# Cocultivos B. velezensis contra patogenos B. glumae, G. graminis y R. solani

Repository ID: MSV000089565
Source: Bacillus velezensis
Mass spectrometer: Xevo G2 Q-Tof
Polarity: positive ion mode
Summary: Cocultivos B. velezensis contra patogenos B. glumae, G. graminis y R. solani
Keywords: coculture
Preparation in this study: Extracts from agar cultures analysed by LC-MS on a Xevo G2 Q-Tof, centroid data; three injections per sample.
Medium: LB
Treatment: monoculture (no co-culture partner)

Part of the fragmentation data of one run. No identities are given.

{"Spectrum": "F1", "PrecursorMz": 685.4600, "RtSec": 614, "m_z": [86.1000, 87.1015, 154.1611, 155.1176, 164.0399, 169.1053, 170.1098, 183.1166, 185.1694, 188.1202, 199.1852, 200.1856, 201.1292, 202.1346, 213.1667, 215.1148, 227.1813, 229.1230, 245.1946, 253.2300, 267.2427, 267.2549, 283.2097, 295.2413, 296.2028, 308.1572, 328.1899, 342.2057, 343.2129, 395.2658, 441.2808, 442.2758, 469.2647, 592.8796, 601.1564, 644.1782], "RelativeIntensity": [78, 6, 16, 6, 6, 6, 4, 10, 33, 4, 100, 26, 83, 9, 13, 10, 79, 7, 9, 10, 12, 10, 9, 17, 27, 6, 29, 13, 6, 5, 11, 10, 10, 5, 5, 12]}

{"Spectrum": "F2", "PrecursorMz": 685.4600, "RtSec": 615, "m_z": [73.0508, 86.0995, 113.0733, 141.1102, 142.1092, 149.0502, 156.1223, 182.1311, 183.1128, 185.1689, 187.1620, 199.1848, 200.1885, 201.1276, 213.1633, 214.1653, 215.1075, 227.1828, 228.1484, 229.1292, 267.2435, 281.0579, 281.2343, 296.2024, 309.2362, 325.1890, 328.1941, 329.1947, 341.0285, 353.0647, 395.2879, 409.2985, 413.2835, 497.2464, 505.1366, 531.0826], "RelativeIntensity": [3, 54, 3, 5, 3, 4, 6, 5, 10, 7, 3, 100, 16, 79, 15, 4, 5, 47, 4, 9, 12, 7, 5, 6, 4, 8, 10, 8, 5, 5, 4, 5, 3, 5, 10, 4]}

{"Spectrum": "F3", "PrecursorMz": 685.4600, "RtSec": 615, "m_z": [55.0522, 86.0982, 87.1021, 154.1266, 154.1563, 169.1005, 174.1280, 199.1850, 201.1258, 207.0341, 215.1035, 227.1814, 228.1853, 229.1202, 245.1863, 264.2196, 267.2431, 268.0727, 296.2111, 316.1920, 320.3018, 322.2515, 326.2527, 328.1936, 342.2099, 343.0112, 394.3213, 396.2560, 406.1389, 431.0710, 441.2745, 442.2815, 469.2638, 481.5075, 527.3726, 568.3333], "RelativeIntensity": [7, 82, 9, 7, 14, 13, 9, 92, 100, 9, 7, 69, 17, 41, 7, 7, 13, 8, 7, 10, 12, 7, 11, 48, 38, 8, 9, 9, 7, 10, 16, 10, 7, 7, 8, 7]}

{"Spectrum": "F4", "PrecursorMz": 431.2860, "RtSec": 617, "m_z": [91.0577, 103.0563, 116.0583, 119.0782, 120.9827, 121.0956, 133.0997, 149.0254, 211.7695, 229.1317, 230.1325, 245.1256, 262.2101, 286.9594, 287.1671, 288.1685, 303.0573, 388.2966, 431.2825], "RelativeIntensity": [4, 1, 1, 2, 1, 1, 1, 1, 1, 1, 1, 1, 1, 1, 30, 4, 1, 1, 100]}

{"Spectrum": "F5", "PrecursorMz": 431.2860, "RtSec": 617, "m_z": [91.0515, 109.1068, 120.9818, 138.9899, 229.1235, 230.1299, 287.1681, 288.1699, 289.1718, 431.2842], "RelativeIntensity": [2, 1, 1, 1, 3, 2, 42, 7, 1, 100]}

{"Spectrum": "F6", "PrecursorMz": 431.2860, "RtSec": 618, "m_z": [91.0573, 138.9920, 229.1273, 245.1225, 287.1664, 288.1673, 289.1846, 431.2842], "RelativeIntensity": [3, 1, 2, 1, 31, 6, 1, 100]}

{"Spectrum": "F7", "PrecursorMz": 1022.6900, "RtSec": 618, "m_z": [86.0998, 130.0532, 185.1694, 199.1853, 201.1261, 227.1804, 229.1228, 245.1895, 283.2074, 310.2412, 311.2006, 326.2496, 328.1929, 338.2382, 339.2393, 342.2067, 356.2476, 357.2533, 357.3171, 360.2225, 395.2713, 396.2607, 423.2695, 441.2786, 441.3432, 442.2798, 451.3238, 455.2912, 469.3332, 470.3374, 471.2812, 554.3560, 564.4087, 582.4163, 583.4222, 685.4615], "RelativeIntensity": [50, 13, 11, 58, 37, 99, 33, 25, 17, 18, 12, 18, 59, 100, 14, 48, 98, 13, 12, 12, 32, 16, 11, 78, 13, 19, 53, 12, 81, 15, 10, 15, 20, 44, 11, 38]}

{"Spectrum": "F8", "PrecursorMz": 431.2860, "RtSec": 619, "m_z": [91.0575, 120.9831, 229.1271, 287.1675, 288.1711, 431.2840], "RelativeIntensity": [3, 1, 3, 36, 6, 100]}

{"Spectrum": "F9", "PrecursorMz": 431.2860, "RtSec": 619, "m_z": [229.1243, 287.1660, 288.1703, 431.2823], "RelativeIntensity": [2, 39, 4, 100]}

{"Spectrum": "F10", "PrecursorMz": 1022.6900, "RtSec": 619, "m_z": [86.0999, 183.1124, 185.1688, 199.1841, 201.1278, 227.1796, 229.1221, 245.1916, 255.1768, 283.2036, 296.2025, 310.2443, 326.2508, 328.1927, 338.2382, 339.2400, 342.2076, 356.2481, 357.2511, 357.3174, 360.2135, 395.2705, 396.2627, 433.3137, 441.2783, 441.3366, 451.3243, 455.2943, 469.3347, 470.3382, 526.3689, 554.3578, 554.4212, 564.4100, 582.4178, 685.4552], "RelativeIntensity": [53, 13, 14, 73, 42, 96, 33, 29, 11, 17, 11, 12, 15, 58, 100, 11, 44, 97, 12, 11, 13, 22, 12, 11, 59, 12, 45, 16, 92, 14, 11, 13, 14, 19, 33, 33]}

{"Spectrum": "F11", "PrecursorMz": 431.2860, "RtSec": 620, "m_z": [229.1213, 287.1662, 288.1702, 431.2815], "RelativeIntensity": [3, 37, 7, 100]}

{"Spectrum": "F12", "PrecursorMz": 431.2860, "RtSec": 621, "m_z": [91.0583, 149.0260, 229.1238, 247.1372, 287.1679, 288.1726, 289.1663, 431.2839], "RelativeIntensity": [2, 1, 3, 1, 35, 5, 1, 100]}

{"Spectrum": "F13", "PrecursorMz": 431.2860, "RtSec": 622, "m_z": [91.0563, 120.9780, 149.0276, 229.1241, 243.1238, 287.1671, 288.1711, 431.2845], "RelativeIntensity": [3, 1, 2, 3, 1, 41, 6, 100]}

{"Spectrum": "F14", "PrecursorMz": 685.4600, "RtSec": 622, "m_z": [86.0991, 154.1654, 155.1207, 169.1031, 183.1179, 185.1702, 186.1742, 187.1065, 199.1841, 200.1919, 201.1292, 213.1685, 215.1095, 227.1810, 228.2077, 229.1256, 230.1371, 245.1893, 282.1728, 296.1990, 300.1978, 325.1972, 328.1979, 341.0250, 342.2077, 375.8925, 394.3116, 395.2662, 397.2841, 411.2619, 413.2927, 442.2812, 485.3774, 495.3018, 501.7266, 651.3226], "RelativeIntensity": [71, 10, 4, 8, 22, 13, 4, 10, 100, 8, 75, 6, 14, 68, 4, 11, 8, 6, 3, 5, 3, 4, 24, 10, 13, 4, 4, 5, 6, 13, 10, 5, 3, 4, 5, 4]}

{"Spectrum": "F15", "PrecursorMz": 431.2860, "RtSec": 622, "m_z": [91.0573, 117.0737, 138.9907, 149.0278, 229.1202, 229.1327, 245.1196, 252.0735, 266.0840, 286.0284, 287.1671, 288.1677, 289.1762, 300.0466, 301.0550, 431.2836], "RelativeIntensity": [3, 1, 1, 3, 1, 1, 1, 1, 1, 1, 36, 5, 1, 1, 1, 100]}

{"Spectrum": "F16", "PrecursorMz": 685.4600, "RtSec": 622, "m_z": [72.0849, 86.0989, 132.1061, 154.1618, 156.1058, 182.1558, 183.1161, 185.1702, 199.1850, 200.1876, 201.1296, 202.1314, 213.1568, 215.1032, 216.1069, 227.1806, 228.1800, 229.1242, 254.2399, 267.2488, 279.1708, 297.1911, 310.1834, 325.1726, 328.1704, 328.1814, 328.1990, 342.1965, 342.2115, 395.2823, 396.2607, 441.2728, 516.3754, 526.3672, 536.3331, 554.3934], "RelativeIntensity": [4, 39, 6, 10, 5, 5, 14, 12, 100, 11, 47, 15, 9, 14, 4, 36, 7, 22, 3, 12, 5, 5, 4, 5, 3, 4, 7, 4, 14, 5, 5, 9, 5, 3, 6, 4]}

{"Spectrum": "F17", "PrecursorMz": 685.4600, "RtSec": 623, "m_z": [86.0993, 87.0969, 142.0543, 143.1231, 154.1616, 155.1195, 157.1037, 183.1168, 185.1703, 187.1113, 199.1837, 200.1854, 201.1276, 213.1672, 215.1132, 227.1807, 227.7393, 228.1850, 229.1255, 245.1884, 268.2559, 276.8843, 282.1898, 283.1748, 295.2469, 297.1850, 309.2206, 326.2524, 328.1906, 339.1819, 342.2041, 360.2177, 441.2821, 448.1532, 458.9806, 527.3625], "RelativeIntensity": [45, 4, 6, 4, 12, 4, 8, 20, 10, 6, 100, 22, 65, 12, 6, 39, 6, 5, 28, 6, 5, 3, 4, 6, 14, 8, 3, 8, 35, 5, 7, 4, 6, 3, 4, 3]}

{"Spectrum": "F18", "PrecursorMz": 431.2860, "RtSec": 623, "m_z": [91.0582, 121.0368, 144.0258, 149.0273, 150.0331, 151.0723, 198.0324, 224.0791, 229.1251, 238.0799, 239.0586, 242.0383, 252.0634, 257.0631, 266.0881, 266.1138, 273.0206, 274.0356, 274.0695, 276.0257, 276.0714, 284.0521, 286.0291, 287.0358, 287.1682, 288.0118, 288.0338, 288.1752, 289.1869, 300.0296, 300.0399, 300.0541, 301.0596, 302.0367, 302.0641, 431.2829], "RelativeIntensity": [5, 1, 1, 18, 2, 1, 1, 1, 4, 2, 2, 1, 6, 1, 4, 1, 2, 1, 3, 1, 2, 1, 4, 1, 38, 2, 1, 4, 1, 1, 1, 2, 1, 1, 3, 100]}

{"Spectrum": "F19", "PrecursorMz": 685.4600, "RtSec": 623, "m_z": [72.0805, 86.0987, 87.1054, 136.0709, 149.0487, 154.1624, 169.1012, 183.1187, 185.1674, 187.1094, 199.1840, 200.1895, 201.1283, 202.1975, 211.1112, 213.1637, 213.1819, 214.1751, 215.1051, 227.1819, 229.1198, 245.1899, 267.2483, 283.1804, 295.2251, 295.2389, 296.2028, 324.2061, 328.1878, 342.0240, 342.2115, 360.2166, 396.2613, 413.2733, 455.2887, 642.3665], "RelativeIntensity": [5, 66, 3, 3, 3, 8, 6, 9, 15, 6, 100, 8, 49, 3, 4, 9, 5, 4, 12, 47, 26, 11, 13, 7, 4, 6, 3, 10, 23, 3, 10, 3, 8, 7, 4, 4]}

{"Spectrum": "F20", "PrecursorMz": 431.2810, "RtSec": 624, "m_z": [91.0575, 121.0319, 137.0908, 149.0269, 150.0259, 150.0350, 171.0513, 172.0520, 197.0656, 200.0916, 224.0762, 229.1275, 238.0858, 242.0488, 251.0634, 252.0746, 258.0360, 259.0341, 266.0865, 267.0890, 273.0229, 274.0301, 274.0624, 286.0333, 287.0362, 287.1665, 288.1701, 300.0439, 301.0597, 302.0657, 303.0602, 304.0586, 328.9729, 330.0997, 332.0925, 431.2835], "RelativeIntensity": [5, 5, 2, 55, 4, 2, 4, 5, 3, 4, 2, 6, 8, 2, 2, 8, 5, 2, 17, 2, 2, 2, 10, 11, 2, 32, 5, 6, 4, 2, 3, 4, 2, 3, 4, 100]}

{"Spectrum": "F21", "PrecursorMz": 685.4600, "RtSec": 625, "m_z": [72.0830, 86.0986, 132.1033, 138.0908, 140.1469, 147.0660, 183.1186, 185.1678, 187.1102, 197.2431, 199.1860, 200.1875, 201.1279, 202.1257, 213.1636, 215.1080, 227.1807, 228.1810, 229.1212, 230.1183, 245.1884, 267.1057, 267.2474, 269.2502, 296.1978, 300.1964, 328.1954, 328.2795, 329.1805, 342.2065, 343.2193, 364.2261, 395.2756, 396.2768, 413.2852, 441.2770], "RelativeIntensity": [6, 65, 4, 6, 5, 4, 27, 32, 7, 6, 100, 13, 70, 6, 15, 23, 99, 17, 24, 5, 11, 6, 15, 4, 4, 5, 23, 6, 9, 8, 5, 4, 16, 6, 5, 11]}

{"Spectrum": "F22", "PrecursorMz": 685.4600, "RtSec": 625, "m_z": [86.0991, 87.1035, 140.1466, 154.1938, 156.1037, 183.1135, 183.1254, 193.0555, 199.1855, 200.1859, 201.1281, 213.1642, 215.1070, 227.1770, 228.1851, 229.1235, 245.2028, 267.2456, 281.0535, 282.2398, 295.2389, 296.2080, 328.1915, 329.1996, 341.0300, 342.2051, 390.7804, 394.3056, 395.2517, 395.2962, 396.2424, 414.2723, 441.2888, 509.3299, 534.0753, 611.4080], "RelativeIntensity": [44, 5, 5, 10, 5, 4, 5, 4, 100, 13, 56, 7, 5, 75, 5, 21, 5, 7, 5, 6, 12, 5, 23, 4, 5, 11, 5, 9, 5, 4, 4, 4, 6, 5, 5, 4]}

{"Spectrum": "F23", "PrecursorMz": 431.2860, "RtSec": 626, "m_z": [81.0775, 91.0562, 121.0282, 138.9971, 149.0262, 150.0261, 172.0622, 185.1330, 198.0361, 208.0836, 225.0796, 229.1226, 230.1268, 238.0873, 249.0773, 252.0737, 258.0327, 266.0867, 267.0903, 273.0182, 274.0325, 274.0677, 276.0644, 278.1022, 286.0316, 287.0286, 287.1653, 288.0266, 288.1632, 288.1849, 300.0457, 301.0565, 302.0617, 303.0599, 304.0536, 431.2843], "RelativeIntensity": [5, 6, 3, 4, 62, 4, 4, 3, 3, 4, 2, 5, 5, 4, 4, 10, 8, 10, 4, 3, 6, 8, 7, 4, 19, 2, 43, 8, 14, 5, 9, 7, 6, 6, 4, 100]}

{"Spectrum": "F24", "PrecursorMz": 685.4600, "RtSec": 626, "m_z": [72.0827, 86.1007, 89.0597, 112.0794, 147.0670, 154.1611, 166.0993, 185.1654, 199.1840, 200.1842, 201.1260, 209.0020, 213.1687, 215.1107, 227.1768, 229.1244, 245.1944, 253.2334, 254.2265, 267.2312, 281.2221, 295.2404, 296.2007, 314.2164, 328.1889, 329.1828, 341.0248, 343.3231, 360.2264, 395.2731, 413.2720, 414.2901, 435.2436, 441.2812, 441.3120, 508.0140], "RelativeIntensity": [5, 45, 4, 4, 5, 5, 5, 11, 100, 10, 42, 5, 4, 5, 54, 14, 5, 5, 5, 5, 5, 13, 6, 6, 21, 6, 5, 4, 5, 9, 6, 5, 7, 6, 7, 5]}

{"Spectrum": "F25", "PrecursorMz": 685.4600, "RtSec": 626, "m_z": [86.0988, 89.0605, 121.1045, 136.0690, 137.0068, 143.1143, 148.1289, 154.1670, 184.0976, 185.1691, 199.1858, 200.1933, 201.1281, 213.1623, 227.1801, 228.1839, 229.1223, 245.1869, 253.2386, 283.2690, 295.2365, 296.2111, 328.1921, 330.1745, 342.2068, 342.2328, 353.8270, 361.0424, 366.0215, 391.2611, 456.3015, 479.2757, 489.2873, 592.7330, 611.4319, 628.0855], "RelativeIntensity": [67, 6, 9, 11, 14, 6, 11, 10, 10, 8, 100, 13, 52, 7, 71, 12, 9, 12, 9, 6, 20, 6, 28, 6, 30, 14, 6, 6, 7, 6, 35, 9, 9, 5, 17, 6]}

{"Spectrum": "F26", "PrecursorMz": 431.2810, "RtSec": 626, "m_z": [119.0766, 120.9826, 121.9805, 138.9915, 146.0206, 149.0264, 150.0334, 158.1014, 161.1174, 172.0605, 183.0641, 198.0275, 237.0527, 238.0873, 252.0747, 258.0331, 266.0874, 267.0907, 268.0925, 274.0346, 274.0701, 275.0410, 275.0801, 286.0307, 287.0318, 287.1675, 289.1734, 293.8167, 300.0491, 300.6698, 301.0498, 304.0507, 330.0862, 332.0973, 350.1086, 431.2823], "RelativeIntensity": [3, 4, 4, 8, 3, 42, 8, 3, 2, 6, 3, 3, 2, 6, 9, 5, 29, 3, 4, 4, 17, 3, 4, 16, 6, 39, 3, 7, 11, 3, 7, 5, 3, 4, 2, 100]}

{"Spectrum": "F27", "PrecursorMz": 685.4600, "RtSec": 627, "m_z": [72.0810, 86.0993, 87.0986, 117.0716, 125.0046, 132.1038, 137.0090, 154.1642, 166.0925, 185.1693, 187.1033, 188.1543, 199.1856, 200.1901, 201.1281, 207.0367, 209.1029, 215.1070, 221.0886, 227.1820, 229.1224, 253.2312, 270.9824, 277.2351, 286.2868, 297.2128, 328.1793, 328.1931, 328.2043, 341.0109, 342.0278, 342.2130, 356.0783, 538.2686, 570.2253, 611.4214], "RelativeIntensity": [7, 49, 7, 6, 7, 14, 12, 14, 6, 29, 6, 7, 100, 14, 78, 9, 7, 11, 10, 58, 8, 7, 7, 8, 12, 10, 14, 19, 15, 30, 9, 21, 6, 8, 6, 9]}

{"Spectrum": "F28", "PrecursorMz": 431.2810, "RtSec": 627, "m_z": [91.0588, 118.0676, 119.0799, 120.9807, 121.0455, 122.9785, 123.1180, 131.0529, 138.9978, 143.0807, 147.9998, 149.0271, 154.9852, 171.0398, 173.0481, 243.0401, 248.0769, 249.0847, 252.0642, 258.0376, 266.0899, 267.0117, 274.0780, 285.0625, 286.0277, 287.0334, 287.1705, 288.1764, 294.1485, 300.0489, 302.0748, 316.9026, 330.1039, 332.0889, 359.0396, 431.2835], "RelativeIntensity": [9, 4, 6, 10, 4, 4, 4, 5, 6, 4, 9, 81, 6, 6, 7, 7, 4, 6, 16, 9, 9, 8, 8, 4, 6, 8, 47, 6, 6, 11, 6, 10, 10, 4, 12, 100]}

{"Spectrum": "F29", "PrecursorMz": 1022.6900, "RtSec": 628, "m_z": [86.0997, 185.1688, 199.1848, 201.1283, 209.1957, 213.1662, 226.2193, 227.1804, 229.1224, 245.1934, 283.1691, 283.2071, 296.2054, 310.2414, 311.2008, 326.2524, 328.1922, 338.2368, 339.2399, 342.2091, 356.2490, 357.2489, 357.3163, 395.2725, 396.2623, 441.2776, 442.2793, 451.3248, 455.2942, 459.2908, 469.3336, 470.3375, 564.4066, 582.4173, 685.4553, 686.4615], "RelativeIntensity": [49, 13, 61, 40, 10, 11, 13, 85, 36, 23, 10, 16, 10, 11, 11, 12, 60, 100, 17, 39, 87, 15, 10, 22, 16, 76, 15, 46, 11, 10, 76, 16, 17, 36, 33, 12]}

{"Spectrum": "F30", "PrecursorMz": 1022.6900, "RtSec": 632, "m_z": [86.0989, 183.1179, 199.1841, 201.1302, 209.1908, 213.1649, 227.1782, 229.1201, 245.1917, 283.1675, 296.2051, 326.2489, 328.1932, 338.2360, 339.2389, 342.2059, 356.2487, 357.2522, 357.3015, 360.2215, 395.2692, 413.2807, 423.2710, 423.3299, 441.2778, 442.2815, 451.3228, 455.2899, 469.3368, 470.3303, 572.3783, 582.4139, 583.4249, 685.4572, 697.4409, 909.6015], "RelativeIntensity": [39, 12, 70, 39, 10, 11, 88, 35, 15, 11, 9, 23, 52, 100, 10, 23, 70, 17, 14, 10, 22, 9, 12, 14, 56, 13, 27, 12, 50, 13, 11, 26, 9, 31, 11, 13]}

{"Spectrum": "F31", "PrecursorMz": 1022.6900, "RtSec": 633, "m_z": [86.0990, 130.0540, 185.1686, 199.1854, 201.1266, 209.1955, 226.2234, 227.1799, 229.1250, 245.1882, 283.2110, 296.2048, 328.1920, 338.2356, 342.2092, 356.2492, 357.3147, 360.2234, 395.2743, 396.2632, 405.3142, 413.2816, 423.2718, 441.2773, 451.3254, 455.2886, 469.3335, 470.3387, 526.3670, 537.4019, 564.3987, 582.4187, 583.4261, 681.4952, 685.4574, 686.4642], "RelativeIntensity": [61, 16, 21, 62, 47, 12, 18, 77, 36, 33, 20, 18, 78, 90, 47, 100, 20, 15, 16, 15, 15, 13, 15, 92, 49, 15, 63, 22, 17, 14, 27, 42, 14, 14, 44, 12]}

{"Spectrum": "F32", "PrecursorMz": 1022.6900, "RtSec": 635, "m_z": [86.0991, 199.1857, 201.1282, 213.1650, 227.1808, 228.1808, 229.1232, 245.1897, 283.2013, 296.2066, 311.2058, 328.1921, 338.2382, 342.2091, 356.2500, 357.3165, 360.2248, 395.2737, 396.2577, 413.2891, 441.2796, 451.3203, 455.3175, 459.2858, 469.3342, 470.3353, 471.2742, 554.4203, 564.4111, 568.4073, 572.3774, 582.4190, 667.4370, 685.4584, 686.4581, 1022.6987], "RelativeIntensity": [54, 75, 44, 13, 89, 16, 44, 43, 29, 19, 15, 81, 100, 40, 88, 20, 18, 20, 11, 23, 59, 36, 13, 11, 73, 19, 12, 11, 19, 11, 15, 31, 13, 55, 13, 13]}

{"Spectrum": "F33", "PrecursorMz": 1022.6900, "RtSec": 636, "m_z": [84.0479, 86.0996, 132.1070, 170.1212, 183.1191, 185.1668, 199.1850, 201.1261, 213.1616, 227.1808, 229.1266, 245.1911, 283.1979, 296.2058, 311.2016, 328.1944, 338.2385, 339.2478, 342.2069, 356.2479, 357.2498, 357.3182, 360.2169, 395.2733, 423.2697, 437.2927, 441.2805, 441.3377, 451.3235, 469.3313, 470.3344, 554.3530, 564.4015, 582.4175, 584.3644, 685.4547], "RelativeIntensity": [19, 86, 30, 16, 15, 20, 70, 65, 19, 95, 27, 30, 15, 30, 17, 63, 100, 14, 39, 74, 17, 17, 21, 20, 14, 14, 65, 20, 52, 84, 18, 17, 16, 32, 16, 53]}

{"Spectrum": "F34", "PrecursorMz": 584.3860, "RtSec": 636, "m_z": [81.0767, 93.0746, 184.0750, 210.1483, 236.2414, 260.1689, 264.2702, 284.2676, 286.2698, 291.1814, 296.3359, 306.6944, 311.2929, 365.3127, 372.2605, 427.2014, 460.8746, 463.2549, 474.1585, 484.3044, 523.7114, 538.3338, 551.3170, 567.3258, 584.3879], "RelativeIntensity": [1, 1, 1, 1, 1, 1, 2, 2, 1, 1, 1, 1, 1, 4, 1, 1, 1, 1, 1, 1, 1, 1, 1, 1, 100]}

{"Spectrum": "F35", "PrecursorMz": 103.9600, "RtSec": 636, "m_z": [66.0386, 77.0426, 92.0441, 93.0700], "RelativeIntensity": [28, 24, 100, 31]}

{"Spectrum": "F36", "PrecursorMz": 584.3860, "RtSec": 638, "m_z": [73.0325, 80.0588, 130.0939, 135.1223, 147.0800, 155.0524, 170.1155, 200.1939, 201.1296, 204.0762, 227.2336, 236.1114, 250.2661, 259.1232, 262.9877, 282.0872, 305.1537, 317.2280, 331.1866, 348.2020, 350.9735, 355.1365, 370.2908, 434.0388, 467.3628, 470.2853, 487.9959, 528.4179, 547.2327, 551.3224, 560.7936, 568.4455, 578.8981, 584.3886], "RelativeIntensity": [2, 2, 2, 2, 1, 1, 1, 1, 3, 2, 2, 1, 1, 1, 2, 2, 1, 1, 3, 3, 1, 5, 2, 2, 1, 1, 1, 2, 1, 2, 1, 4, 2, 100]}

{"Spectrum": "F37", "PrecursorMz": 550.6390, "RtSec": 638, "m_z": [89.0586, 207.0228, 281.0596, 296.3333, 298.3513, 299.3572, 300.3605, 324.9884, 550.6376], "RelativeIntensity": [1, 1, 1, 1, 15, 2, 1, 1, 100]}

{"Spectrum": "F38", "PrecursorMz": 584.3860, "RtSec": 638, "m_z": [88.0863, 94.0410, 95.0918, 136.0616, 139.0515, 169.0899, 172.1207, 177.0834, 193.0625, 237.0684, 250.2585, 255.0864, 266.2112, 266.2608, 277.1242, 284.1311, 284.2746, 293.2868, 295.1333, 332.3274, 351.1386, 403.3142, 411.2715, 435.0203, 471.6587, 479.9638, 574.1169, 584.3920], "RelativeIntensity": [2, 2, 2, 2, 2, 2, 2, 2, 3, 2, 2, 2, 2, 2, 2, 2, 2, 2, 3, 2, 2, 2, 4, 2, 2, 2, 3, 100]}

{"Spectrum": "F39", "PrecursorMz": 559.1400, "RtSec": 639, "m_z": [159.1004, 209.0257, 246.2144, 254.1909, 257.0154, 276.7412, 278.1134, 288.2896, 289.2979, 344.7667, 346.9527, 358.0816, 366.0258, 421.2468, 434.2618, 450.7802, 482.3826, 505.8884, 516.2942, 526.5243, 530.3829, 542.3185, 544.0998, 551.6478, 557.4087, 559.1376], "RelativeIntensity": [1, 1, 1, 1, 1, 1, 1, 1, 1, 1, 1, 2, 1, 1, 1, 1, 1, 1, 1, 1, 1, 1, 2, 1, 1, 100]}

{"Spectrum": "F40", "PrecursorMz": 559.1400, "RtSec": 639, "m_z": [133.0862, 145.1062, 162.1377, 177.1200, 210.0288, 229.0246, 258.0718, 268.0053, 269.0085, 284.0611, 313.2728, 331.2057, 361.2295, 541.1381, 541.3953, 559.1414], "RelativeIntensity": [1, 1, 1, 1, 1, 1, 1, 1, 1, 2, 1, 1, 1, 1, 2, 100]}
